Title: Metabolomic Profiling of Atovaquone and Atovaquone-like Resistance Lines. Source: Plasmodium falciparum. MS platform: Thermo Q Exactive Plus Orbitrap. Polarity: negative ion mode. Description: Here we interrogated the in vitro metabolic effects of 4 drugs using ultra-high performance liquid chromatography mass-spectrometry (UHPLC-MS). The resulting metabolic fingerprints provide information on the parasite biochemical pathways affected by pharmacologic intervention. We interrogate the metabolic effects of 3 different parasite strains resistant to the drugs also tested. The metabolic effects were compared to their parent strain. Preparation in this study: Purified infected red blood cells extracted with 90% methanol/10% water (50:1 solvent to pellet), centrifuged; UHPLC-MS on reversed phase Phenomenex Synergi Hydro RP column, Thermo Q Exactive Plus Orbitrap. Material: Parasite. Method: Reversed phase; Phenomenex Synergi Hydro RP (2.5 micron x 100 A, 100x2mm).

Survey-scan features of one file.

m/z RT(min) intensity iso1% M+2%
418.315 19.15 1.5e5 - -
642.449 19.15 1.0e5 36 -
659.475 19.15 8.3e4 - -
661.564 19.15 8.0e4 - -
605.465 19.15 7.5e4 - -
278.213 19.15 5.3e4 - -
279.180 19.15 4.5e4 - -
428.313 19.16 2.9e5 25 -
575.418 19.16 2.4e5 33 -
413.339 19.16 2.1e5 27 -
373.312 19.16 1.1e5 - -
346.203 19.16 8.7e4 - -
508.375 19.16 8.2e4 - -
417.319 19.16 6.7e4 - -
647.476 19.16 5.4e4 - -
340.232 19.16 5.2e4 - -
399.200 19.16 5.1e4 - -
579.402 19.17 1.5e5 30 -
484.412 19.17 1.0e5 31 -
411.262 19.17 9.5e4 - -
283.203 19.17 6.7e4 - -
408.279 19.17 4.7e4 - -
480.217 19.17 4.7e4 - -
412.271 19.18 2.4e5 24 -
595.506 19.18 1.1e5 40 -
268.228 19.18 7.0e4 - -
410.339 19.18 6.3e4 - -
566.381 19.18 6.0e4 - -
388.226 19.18 6.0e4 - -
691.575 19.18 5.8e4 - -
470.032 19.18 5.2e4 - -
631.481 19.18 4.9e4 - -
393.276 19.18 4.9e4 - -
435.323 19.18 4.7e4 - -
423.359 19.18 4.5e4 - -
447.329 19.18 4.4e4 - -
702.518 19.19 2.8e5 43 -
313.213 19.19 2.6e5 20 -
509.359 19.19 2.6e5 - -
448.326 19.19 1.1e5 - -
496.339 19.19 1.0e5 - -
267.179 19.19 9.2e4 - -
368.292 19.19 7.4e4 - -
329.197 19.19 7.2e4 - -
629.465 19.19 6.1e4 - -
307.161 19.19 5.8e4 - -
377.245 19.19 5.6e4 - -
348.022 19.19 5.0e4 - -
375.206 19.19 4.5e4 - -
305.164 19.20 2.0e5 - -
329.208 19.20 1.5e5 - -
636.460 19.20 1.3e5 38 -
623.439 19.20 9.8e4 - -
459.269 19.20 8.8e4 - -
435.248 19.20 7.3e4 - -
322.275 19.20 6.8e4 - -
332.223 19.20 6.3e4 - -
550.386 19.20 4.7e4 - -
539.406 19.21 7.2e4 - -
292.205 19.22 7.2e4 - -
510.363 19.22 6.8e4 - -
256.228 19.23 1.1e5 - -
442.317 19.23 9.4e4 - -
406.224 19.23 6.5e4 - -
563.407 19.23 6.0e4 - -
263.213 19.23 5.6e4 - -
559.375 19.23 5.4e4 - -
345.153 19.23 4.6e4 - -
389.258 19.24 2.8e5 21 30
409.271 19.24 2.3e5 23 -
399.286 19.24 2.2e5 20 -
395.328 19.24 1.9e5 27 -
302.189 19.24 1.9e5 31 34
325.213 19.24 1.6e5 - -
302.234 19.24 1.4e5 - -
493.365 19.24 9.8e4 - -
580.433 19.24 7.1e4 - -
358.164 19.24 5.7e4 - -
350.281 19.24 5.3e4 - -
325.202 19.24 5.0e4 - -
380.255 19.24 5.0e4 - -
350.234 19.27 2.1e5 22 -
301.205 19.27 1.6e5 - -
307.203 19.27 1.2e5 - -
268.155 19.27 1.1e5 - -
333.218 19.27 7.9e4 - -
415.354 19.27 6.4e4 - -
385.344 19.27 5.3e4 - -
394.224 19.27 5.1e4 - -
364.213 19.28 1.4e5 23 -
379.260 19.28 1.2e5 23 -
332.200 19.28 8.1e4 - -
387.323 19.28 5.9e4 - -
303.202 19.28 4.6e4 - -
288.218 19.28 4.5e4 - -
499.375 19.29 1.5e5 23 -
321.189 19.29 8.8e4 - -
517.385 19.29 7.6e4 - -
482.396 19.29 6.1e4 - -
498.391 19.29 5.2e4 - -
